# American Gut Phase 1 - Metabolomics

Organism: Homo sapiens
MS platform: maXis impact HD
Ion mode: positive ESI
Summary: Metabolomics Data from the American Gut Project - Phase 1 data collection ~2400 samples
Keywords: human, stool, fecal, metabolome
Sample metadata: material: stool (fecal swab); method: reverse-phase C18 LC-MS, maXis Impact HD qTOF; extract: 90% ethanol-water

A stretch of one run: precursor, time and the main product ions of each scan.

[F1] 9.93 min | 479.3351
98.985:999 116.995:169 119.087:152 124.933:134 138.131:164 195.100:123 225.221:175 243.042:146 267.175:321 268.173:123 311.134:573 312.136:128 329.157:117 341.208:99 383.378:123 435.366:385 436.359:140 438.200:228 476.284:111

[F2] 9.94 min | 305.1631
174.977:892 303.314:999

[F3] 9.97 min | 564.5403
119.976:93 262.253:102 264.271:773 282.284:313 283.283:133 310.314:339 311.312:93 327.207:90 443.287:102 457.280:127 479.306:87 479.342:110 483.187:85 515.317:113 516.330:164 546.524:514 547.525:138 555.844:99 561.325:999 561.399:144 561.550:175 562.328:533

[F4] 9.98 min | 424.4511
124.051:26 127.093:30 133.087:38 144.143:29 164.113:41 173.022:21 174.976:41 187.061:34 190.973:45 200.201:97 201.204:34 232.215:26 305.241:25 311.883:38 378.324:28 382.990:21 395.303:30 405.358:37 422.137:21 422.321:41 424.454:999

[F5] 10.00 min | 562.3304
87.043:112 88.047:99 132.097:55 226.118:71 264.266:110 282.273:71 309.334:65 310.308:63 323.251:83 380.910:67 457.296:67 479.324:57 505.538:57 515.325:140 520.327:65 559.378:999 559.458:97 559.502:114 559.852:97 560.379:355 560.517:205 560.744:65

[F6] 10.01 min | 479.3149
89.056:165 90.980:129 98.986:999 124.937:529 142.093:112 175.954:176 198.007:135 259.895:129 303.079:153 309.304:135 310.839:223 311.137:270 349.194:159 381.329:147 409.007:118 431.347:118 435.366:200 442.328:200 460.288:147 461.384:182 477.254:106 477.432:147

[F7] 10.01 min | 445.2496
107.949:122 217.122:102 226.949:130 251.006:71 259.080:79 297.269:110 341.200:146 342.193:63 353.107:63 360.930:79 383.212:114 385.318:122 399.233:291 402.022:75 443.244:157 443.332:999 443.409:83

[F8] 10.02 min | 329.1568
90.975:43 91.052:38 98.988:54 113.033:74 122.982:61 140.066:72 209.117:40 211.120:54 212.886:45 219.925:92 226.106:38 243.942:76 261.106:47 283.148:72 287.020:65 327.267:45 327.388:103 329.158:999

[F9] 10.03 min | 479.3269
98.985:133 116.994:26 124.939:46 133.087:21 142.946:42 151.146:34 200.992:20 223.075:22 235.246:22 243.944:22 267.164:19 309.143:36 311.102:33 311.134:46 319.029:18 326.878:18 366.166:20 412.760:17 436.289:29 436.973:24 476.275:31 479.325:999

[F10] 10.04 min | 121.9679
80.949:72 121.968:999

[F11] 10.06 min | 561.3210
124.081:35 145.089:59 163.137:35 184.892:35 222.981:44 242.283:59 263.190:49 264.266:35 282.281:46 299.300:61 311.300:56 377.360:39 391.246:36 393.204:38 479.335:83 516.325:80 558.432:39 558.490:46 559.249:67 559.380:688 559.515:293 561.324:999

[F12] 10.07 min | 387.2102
79.057:166 80.950:196 184.892:123 260.932:135 283.149:159 295.195:202 328.093:98 341.192:441 385.259:999 385.301:355

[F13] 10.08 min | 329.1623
97.102:411 223.165:470 255.154:353 283.155:333 283.171:392 311.207:411 324.965:353 327.175:411 327.212:999 327.378:431

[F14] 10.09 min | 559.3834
87.044:209 180.085:33 185.193:63 203.129:81 208.015:41 241.207:58 267.018:49 325.106:53 415.230:35 437.259:36 457.286:40 458.274:40 503.284:40 514.342:35 515.312:160 518.660:40 520.936:36 547.071:40 556.420:36 556.454:40 557.518:82 559.379:999

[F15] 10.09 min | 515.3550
98.984:27 101.068:46 131.074:38 133.025:34 191.903:27 264.826:39 267.117:35 280.900:41 345.242:28 348.918:32 349.009:28 378.910:42 411.276:34 426.190:28 469.313:35 470.321:24 470.351:34 471.233:29 512.380:27 512.510:56 513.413:48 515.356:999

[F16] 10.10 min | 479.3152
98.984:999 124.939:491 147.004:159 167.074:214 175.034:151 207.112:174 224.983:166 239.239:222 251.083:159 267.179:325 309.065:166 311.133:452 312.046:151 312.140:190 318.962:325 329.158:174 431.349:206 432.355:159 436.989:222 476.308:143 477.414:174

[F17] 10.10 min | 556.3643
87.042:543 88.049:291 124.089:233 125.135:320 133.091:310 146.840:398 174.059:271 184.892:233 195.015:252 252.265:242 293.163:242 311.301:291 445.997:233 457.352:349 530.351:310 544.383:291 553.356:863 553.844:727 554.215:242 554.361:931 554.422:999 554.854:388

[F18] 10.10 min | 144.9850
121.967:999 122.970:27 123.964:53 131.962:154 144.982:348

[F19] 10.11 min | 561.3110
124.087:52 124.934:41 158.965:44 252.971:41 261.182:38 267.172:41 272.248:67 278.288:52 299.315:39 401.012:49 402.328:43 457.276:49 475.011:47 479.322:65 480.348:41 514.381:59 516.325:39 558.288:47 558.471:100 559.281:44 559.388:999 559.516:345

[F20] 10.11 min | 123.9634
83.059:671 123.966:999

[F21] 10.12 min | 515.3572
82.944:44 90.972:47 147.040:75 156.884:60 158.960:44 277.113:42 335.158:36 394.018:60 429.995:47 433.016:44 447.007:42 457.343:40 469.327:60 471.290:47 478.978:45 494.493:47 497.067:45 512.492:98 513.342:44 513.389:73 513.426:78 515.357:999

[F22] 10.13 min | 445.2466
80.953:61 98.983:42 107.965:40 157.083:55 205.107:31 216.908:40 319.223:33 378.992:38 399.236:213 400.247:29 403.419:33 404.973:29 427.354:29 439.304:35 442.402:42 443.294:210 443.338:93 445.242:999

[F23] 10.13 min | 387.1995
168.080:63 293.130:45 299.156:47 324.319:63 341.198:67 352.878:36 357.257:79 385.156:32 385.199:85 385.260:369 387.197:999

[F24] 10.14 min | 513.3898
97.099:437 98.984:406 113.134:500 133.044:453 147.039:375 167.117:531 218.917:421 256.255:468 269.183:702 327.202:359 341.652:375 391.304:437 465.378:406 469.299:546 471.013:359 475.406:500 479.529:375 489.796:453 510.325:406 510.495:421 511.401:453 513.384:999

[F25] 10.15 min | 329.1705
139.118:793 283.151:724 310.230:827 311.174:999 327.245:896 327.290:689

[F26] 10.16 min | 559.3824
87.044:245 139.075:58 189.050:86 200.120:94 208.148:50 222.965:48 329.218:62 388.115:62 457.267:108 493.268:50 495.300:79 502.369:50 513.334:55 515.321:77 536.639:77 539.772:50 555.542:72 556.365:166 556.408:55 557.351:67 557.510:89 559.381:999

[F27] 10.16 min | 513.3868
140.065:343 177.111:313 210.118:328 249.143:343 256.265:313 264.165:462 283.260:671 311.172:328 389.204:343 411.319:343 427.276:403 439.138:522 469.315:581 481.254:283 488.808:462 493.429:522 510.330:388 510.400:805 511.200:313 511.279:313 511.371:611 513.388:999

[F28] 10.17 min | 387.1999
80.947:43 109.067:31 167.069:22 184.901:51 205.194:32 216.924:39 216.968:28 252.883:46 253.924:37 341.189:150 342.201:49 343.193:24 351.178:34 371.203:28 371.290:24 374.241:38 385.250:187 385.288:82 387.199:999

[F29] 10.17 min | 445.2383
89.061:45 107.968:44 118.834:40 154.026:51 183.065:33 230.111:35 241.969:45 397.253:39 399.235:194 404.972:58 424.981:42 426.287:40 426.966:31 429.356:45 443.299:68 443.333:180 445.239:999

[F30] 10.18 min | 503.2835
199.098:58 256.977:51 273.177:34 336.989:39 369.220:41 371.274:52 385.113:32 399.230:39 418.989:51 427.344:56 433.206:36 444.835:43 456.311:37 457.285:142 459.840:32 461.856:36 487.502:36 500.317:51 500.365:103 501.335:103 501.375:159 503.280:999

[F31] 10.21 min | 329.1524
90.980:999 217.890:423 239.001:519 271.128:615 277.217:365 283.143:500

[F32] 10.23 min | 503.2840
80.948:85 124.091:96 151.071:70 189.048:80 198.085:104 269.139:70 319.143:49 415.231:88 417.349:49 457.279:171 462.973:78 476.981:57 488.159:52 500.360:52 500.436:49 501.335:41 501.375:205 503.285:999

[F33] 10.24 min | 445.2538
101.098:184 107.085:204 176.136:310 194.119:223 261.085:281 262.963:291 321.016:165 341.181:281 342.203:233 377.297:339 399.237:999 404.981:165 430.089:194 442.829:204 443.311:689 443.436:165

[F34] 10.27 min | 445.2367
299.160:43 341.206:65 357.395:32 396.997:52 399.241:240 403.969:50 416.836:61 443.184:50 443.298:249 443.336:270 443.396:41 445.239:999

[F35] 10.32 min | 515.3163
82.948:266 101.062:386 140.073:320 242.251:280 246.109:360 283.262:732 343.226:280 369.227:266 374.012:253 427.259:213 434.966:360 470.906:240 472.798:399 475.411:293 479.164:280 512.307:293 512.427:546 512.512:306 513.338:293 513.378:999 513.500:280

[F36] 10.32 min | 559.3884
87.044:97 90.980:69 119.970:100 123.035:72 181.117:75 203.134:100 216.925:62 388.961:62 396.783:69 401.200:81 457.284:69 513.342:75 515.321:219 521.001:78 537.296:75 539.370:75 541.393:159 556.332:103 556.394:187 556.527:78 557.366:112 559.385:999

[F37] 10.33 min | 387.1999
87.056:90 283.148:67 295.191:57 341.108:98 341.193:137 369.307:49 385.215:62 385.258:421 387.200:999

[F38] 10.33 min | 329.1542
90.977:150 157.104:88 159.966:82 175.149:68 230.138:85 268.260:54 284.154:82 287.319:78 327.375:99 329.158:999

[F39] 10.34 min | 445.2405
107.069:36 163.146:55 165.093:53 171.029:53 275.018:64 303.089:49 341.181:34 362.962:36 371.242:66 390.219:75 399.237:117 400.234:45 403.221:70 443.020:34 443.330:219 445.245:999

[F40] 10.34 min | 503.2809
181.885:32 182.848:37 193.080:29 333.195:45 341.199:26 342.189:36 386.985:36 399.232:26 400.243:39 410.242:42 434.237:26 437.192:39 438.222:31 455.408:31 457.278:183 458.272:63 459.297:44 501.361:66 501.395:63 503.286:999

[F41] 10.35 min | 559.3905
87.044:215 140.067:60 165.133:60 167.091:39 203.112:49 293.283:42 411.126:46 457.282:98 494.701:42 507.842:40 515.275:53 515.317:88 516.342:42 519.281:40 523.486:49 545.265:53 550.032:39 556.361:102 556.419:55 557.168:46 557.448:53 559.382:999

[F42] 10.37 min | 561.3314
146.082:51 156.016:59 226.120:51 226.980:51 282.274:42 297.131:53 299.307:42 302.289:53 319.042:57 327.337:46 341.196:42 383.681:48 416.233:55 498.969:73 515.316:312 516.310:44 537.289:88 551.082:61 559.128:75 559.385:867 559.514:330 561.326:999

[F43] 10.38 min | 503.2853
156.064:37 217.078:25 235.136:34 241.102:45 311.146:55 368.175:33 399.236:31 411.273:42 412.264:28 433.184:36 437.008:31 437.202:42 446.340:28 457.271:205 483.355:56 501.334:64 501.383:50 503.280:999

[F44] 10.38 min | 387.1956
80.951:165 247.128:180 299.145:203 316.879:173 318.986:195 329.186:188 341.211:195 344.137:293 385.264:999

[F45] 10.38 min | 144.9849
121.967:999 131.961:153 144.983:273

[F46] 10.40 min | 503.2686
88.043:386 90.978:175 131.069:210 131.088:280 190.901:210 267.144:280 335.060:254 337.120:298 374.040:210 374.762:237 384.292:202 399.235:219 432.945:263 437.202:167 438.220:245 455.167:193 457.280:999 458.257:316 501.012:167 501.339:946 501.415:237 501.510:167

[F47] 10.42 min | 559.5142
87.045:133 133.087:72 151.093:41 158.969:28 184.887:27 195.101:33 206.138:32 206.194:56 216.919:44 332.112:29 364.095:40 374.096:27 488.953:27 489.294:35 515.314:129 516.216:59 517.960:29 540.308:35 556.403:61 557.373:106 557.501:26 559.521:999

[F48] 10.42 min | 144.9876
80.941:12 90.935:10 121.966:999 131.962:109

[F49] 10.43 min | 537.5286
169.005:51 200.922:64 265.831:64 281.296:136 282.232:73 282.280:999 283.257:57 283.283:90 299.311:101 310.208:70 313.121:53 327.334:51 429.921:59 435.441:46 458.346:48 479.279:77 480.334:79 489.809:84 517.293:55 534.367:46 535.188:62 537.532:429

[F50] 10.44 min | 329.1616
90.978:68 97.098:118 118.962:65 124.088:71 158.964:192 211.880:77 217.883:65 235.903:77 268.968:47 279.914:71 320.971:88 327.199:133 327.350:62 329.161:999

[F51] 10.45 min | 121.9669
80.941:52 121.965:999

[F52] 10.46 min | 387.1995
328.168:41 331.348:36 341.198:68 345.234:45 358.346:50 384.965:26 385.258:131 385.285:113 385.313:57 387.202:999

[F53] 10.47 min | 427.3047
80.948:56 158.966:59 179.112:77 226.954:48 247.244:56 291.045:64 302.009:67 309.125:56 339.241:53 357.061:53 369.273:67 381.302:186 383.233:67 386.980:72 425.147:125 425.229:51 425.296:48 425.363:53 427.306:999

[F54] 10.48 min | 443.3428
80.950:257 82.946:247 155.107:206 237.165:165 250.732:350 263.178:226 311.293:278 340.179:165 341.192:402 377.008:237 383.275:237 387.220:165 395.290:278 399.243:999 404.974:237 424.249:288 441.232:196 441.277:226 441.317:175

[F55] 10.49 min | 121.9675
103.958:55 121.967:999

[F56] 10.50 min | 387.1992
81.037:25 92.886:33 131.011:25 159.016:33 225.049:31 341.189:57 385.251:77 385.289:150 387.201:999

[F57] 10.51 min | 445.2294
203.126:219 227.069:271 247.129:281 341.202:219 344.236:291 371.225:219 399.233:999 419.953:177 442.292:219 442.318:281 443.333:906 443.369:291

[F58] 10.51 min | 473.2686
98.981:33 158.989:27 165.087:35 280.822:58 298.187:32 369.224:28 401.012:27 470.423:35 471.264:92 471.329:999 471.393:63

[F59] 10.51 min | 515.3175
89.063:541 167.057:583 193.088:416 229.234:666 256.258:458 270.180:416 280.083:500 321.242:437 337.013:604 351.130:770 427.255:396 432.357:458 469.341:583 470.319:583 512.504:729 513.344:999 513.440:416 513.477:541
